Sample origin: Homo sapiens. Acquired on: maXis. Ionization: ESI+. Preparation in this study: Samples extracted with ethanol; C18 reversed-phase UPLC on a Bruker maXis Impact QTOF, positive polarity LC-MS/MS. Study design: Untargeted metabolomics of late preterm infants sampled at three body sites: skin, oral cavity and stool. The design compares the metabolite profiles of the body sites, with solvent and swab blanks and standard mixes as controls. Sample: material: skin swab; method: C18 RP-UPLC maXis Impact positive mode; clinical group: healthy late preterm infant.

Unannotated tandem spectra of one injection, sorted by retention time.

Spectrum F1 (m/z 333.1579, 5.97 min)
105.0350:28 149.0614:100 150.0647:11 197.0144:4 215.0254:6

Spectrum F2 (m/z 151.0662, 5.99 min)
77.0403:21 95.0506:30 105.0368:100 106.0395:15 149.0614:18

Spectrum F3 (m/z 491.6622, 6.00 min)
105.0349:28 149.0612:52 150.0652:5 197.0145:6 215.0248:9 267.0574:6 285.0678:8 334.1005:100 335.1032:12 371.0853:12 389.0959:8 475.1132:27 476.1171:8

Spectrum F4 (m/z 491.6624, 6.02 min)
105.0351:30 149.0613:54 150.0646:5 179.0033:4 197.0146:6 215.0251:9 267.0574:7 285.0680:8 334.1003:100 335.1032:13 371.0852:13 389.0955:9 475.1137:28 476.1167:8

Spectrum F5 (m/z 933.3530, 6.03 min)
469.0544:8 619.2341:100 620.2370:35 621.2350:11 637.2452:11

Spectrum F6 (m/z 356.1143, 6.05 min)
105.0352:45 149.0612:100 150.0657:5 197.0142:7 215.0261:10 285.0649:4 311.0846:7

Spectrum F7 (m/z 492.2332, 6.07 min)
105.0349:30 149.0613:52 150.0646:4 197.0142:6 215.0252:10 267.0574:6 285.0680:8 334.1006:100 335.1031:9 371.0849:12 389.0958:8 475.1133:28 476.1172:7

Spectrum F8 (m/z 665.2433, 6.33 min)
337.1077:73 338.1122:14 351.1238:100 352.1266:21

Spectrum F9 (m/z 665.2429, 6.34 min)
337.1078:73 338.1110:15 351.1236:100 352.1264:21

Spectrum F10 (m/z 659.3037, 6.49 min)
155.0683:4 235.0343:4 289.1144:7 291.0978:14 333.2103:5 337.1060:37 338.1120:7 345.1830:100 346.1873:21 347.1623:89 348.1651:14 349.1687:4 365.1355:6

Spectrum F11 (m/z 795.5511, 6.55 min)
163.0767:3 227.1270:2 345.2037:2 365.1423:8 451.1902:2 451.2717:2 792.4274:2 792.4748:3 792.9779:4 793.3972:2 793.4485:4 793.5258:3 795.5508:100

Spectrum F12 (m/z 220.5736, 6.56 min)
56.9683:7 77.0388:14 95.0499:12 105.0348:80 106.0397:4 148.9913:6 150.9838:18 160.9911:12 168.9950:15 179.0026:41 180.0019:4 197.0133:66 198.0186:5 215.0234:100

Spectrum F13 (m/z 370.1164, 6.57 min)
95.0486:6 105.0346:100 106.0406:10 150.9858:5 163.0769:38 168.9971:6 191.0056:5 209.0258:9 235.0056:5 253.0180:7 262.9959:5 367.1457:7

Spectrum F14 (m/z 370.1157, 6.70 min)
95.0499:4 105.0340:100 106.0375:11 163.0757:50 253.0178:9

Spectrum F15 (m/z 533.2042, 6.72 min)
105.0339:87 106.0374:8 149.0598:4 163.0758:100 164.0790:12 179.0018:4 197.0129:10 209.0658:4 215.0234:14 240.0918:5 301.1100:35 341.0709:4 359.0820:5 362.1291:94 363.1314:12 381.1029:18 382.1079:4 399.1136:57 400.1165:15 503.1404:96 504.1443:30 505.1458:6 521.1511:36 522.1545:11

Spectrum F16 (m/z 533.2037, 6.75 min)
105.0339:85 106.0377:8 149.0594:6 163.0757:100 164.0790:11 179.0015:6 197.0128:10 209.0652:4 215.0235:15 240.0914:5 295.0873:5 301.1101:37 319.0504:5 341.0717:4 362.1292:92 363.1317:10 381.1029:18 382.1073:4 399.1135:64 400.1171:14 503.1410:95 504.1444:30 505.1452:6 521.1508:32 522.1544:9

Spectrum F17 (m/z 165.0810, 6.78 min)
77.0397:18 95.0497:29 105.0356:100 106.0389:15

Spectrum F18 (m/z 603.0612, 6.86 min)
73.0315:8 80.0576:7 87.0469:9 89.0623:38 102.0704:20 121.0678:39 124.0839:22 133.0891:73 144.0809:10 146.0957:7 147.0799:11 149.0992:8 165.0960:15 166.0938:9 177.1163:30 247.2114:29 248.2126:8 261.1178:15 291.2408:17 363.1876:8 365.1456:100 366.1490:20 407.2150:21 425.3557:7 451.2435:19 495.2710:17 539.3005:8 600.3961:9

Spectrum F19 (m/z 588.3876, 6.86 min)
73.0312:8 87.0458:12 89.0630:65 102.0707:27 121.0685:59 124.0847:43 133.0891:100 144.0796:24 146.0959:17 147.0846:22 155.1035:9 163.0771:10 165.0947:19 166.0957:17 177.1163:54 221.1429:11 242.2902:27 243.2941:28 247.2131:54 248.2183:16 275.1665:8 291.2408:27 292.2480:8 363.1923:15 407.2152:33 451.2446:32 495.2698:21 585.4150:12

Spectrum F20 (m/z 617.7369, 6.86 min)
80.0586:15 89.0627:39 102.0703:25 121.0682:47 124.0848:29 133.0890:100 138.0960:25 144.0814:20 146.0982:14 147.0837:26 155.1012:14 165.0943:16 166.0957:19 177.1164:49 221.1441:13 247.2126:54 291.2397:36 321.2482:19 393.9803:16 407.2176:26 438.3717:18 451.2445:36 455.9947:16 476.0073:23 478.0057:27 495.2740:30 540.0218:87 558.0328:33

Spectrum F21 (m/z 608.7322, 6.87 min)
89.0628:22 102.0703:6 121.0678:17 124.0837:7 133.0893:41 144.0804:17 146.0963:7 147.0841:7 165.0935:8 166.0950:13 177.1152:20 188.1085:9 209.1228:5 210.1262:6 221.1431:6 247.2115:21 248.2168:5 291.2412:16 363.1900:5 393.2211:5 407.2152:17 451.2418:20 495.2672:10 539.2955:5 605.4421:100 606.4444:57

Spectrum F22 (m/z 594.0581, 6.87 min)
85.1043:11 89.0621:64 102.0696:33 121.0679:41 124.0835:31 133.0891:100 144.0801:33 146.0965:16 147.0840:22 149.0987:16 165.0952:25 166.0950:28 177.1164:57 188.1084:13 221.1434:15 247.2111:64 248.2176:14 291.2387:36 363.1855:13 407.2154:29 451.2445:40 452.2462:11 495.2706:20 591.4177:15 592.3689:19

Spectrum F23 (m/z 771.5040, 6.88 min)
87.0483:10 89.0634:42 102.0716:13 121.0688:24 124.0850:21 133.0906:100 144.0820:18 146.0985:16 147.0855:12 155.1045:13 165.0973:17 166.0953:21 177.1180:49 188.1097:14 210.1251:11 221.1450:12 247.2143:59 248.2174:9 291.2420:54 292.2472:13 407.2189:16 427.1224:10 451.2478:24 495.2755:11 768.4807:58 768.9897:54 769.4973:35 769.9992:13

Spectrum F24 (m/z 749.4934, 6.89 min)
87.0475:9 89.0637:30 102.0722:18 121.0688:22 124.0843:23 131.0747:11 133.0902:100 144.0817:24 146.0968:15 147.0854:12 149.1008:9 155.1056:14 165.0953:20 166.0958:21 177.1187:62 188.1098:15 221.1474:13 247.2141:55 248.2179:10 273.2306:9 291.2431:44 292.2477:10 407.2171:13 451.2486:15 495.2731:14 746.4677:62 746.9672:56 747.4774:30

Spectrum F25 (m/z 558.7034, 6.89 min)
87.0480:16 89.0635:64 95.0903:11 102.0710:27 121.0692:61 124.0845:28 133.0903:100 135.1216:12 144.0816:14 146.0979:14 147.0856:28 149.0994:11 165.0960:21 166.0957:14 177.1182:41 247.2145:45 291.2421:27 293.2549:11 307.2749:17 321.2924:11 363.1907:14 407.2185:29 433.4185:11 451.2469:36 495.2750:24 539.3068:11 543.4987:20 556.3752:12

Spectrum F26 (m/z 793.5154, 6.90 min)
89.0636:5 102.0710:1 121.0693:3 124.0858:2 131.0750:1 133.0908:13 144.0817:4 146.0986:1 147.0851:2 155.1047:2 165.0964:2 166.0960:4 175.1032:1 177.1184:7 188.1099:2 210.1248:1 221.1463:2 247.2150:8 248.2185:2 291.2431:6 292.2464:1 407.2195:3 451.2467:3 495.2755:2 790.4943:9 791.0045:10 791.5148:6 793.5042:100

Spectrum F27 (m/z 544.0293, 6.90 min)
73.0329:13 80.0582:17 85.1050:14 89.0637:61 102.0715:28 105.0387:11 121.0687:88 124.0845:32 133.0903:100 135.0851:13 144.0810:23 147.0840:27 149.0647:21 149.1040:13 155.1044:20 163.0809:26 165.0961:30 166.0964:14 177.1183:46 247.2148:50 248.2223:14 253.1505:11 291.2417:29 363.1912:12 407.2183:34 451.2498:46 495.2757:25 539.2999:13

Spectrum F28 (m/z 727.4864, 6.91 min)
87.0481:10 89.0640:45 102.0720:19 121.0700:29 124.0860:21 131.0761:10 133.0913:100 134.0947:8 144.0832:23 146.0994:10 147.0867:15 155.1055:14 165.0968:16 166.0971:18 177.1192:53 188.1108:11 221.1474:12 247.2165:61 248.2193:12 291.2443:42 292.2472:12 407.2222:15 451.2512:14 495.2781:13 724.4600:66 724.9630:62 725.4654:27 725.9641:12

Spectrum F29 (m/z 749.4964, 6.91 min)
85.1050:10 89.0642:40 102.0722:19 121.0704:25 124.0858:18 133.0915:100 144.0829:31 146.1001:14 147.0865:18 155.1062:13 165.0978:17 166.0971:24 175.1049:10 177.1196:50 188.1117:22 210.1268:10 221.1480:17 247.2163:61 248.2209:13 291.2453:51 292.2474:11 407.2208:21 451.2501:21 495.2755:16 746.4731:86 746.9771:73 747.4772:40 747.9852:18

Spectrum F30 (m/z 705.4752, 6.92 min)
133.0913:5 365.1520:100 366.1554:19 702.4432:4
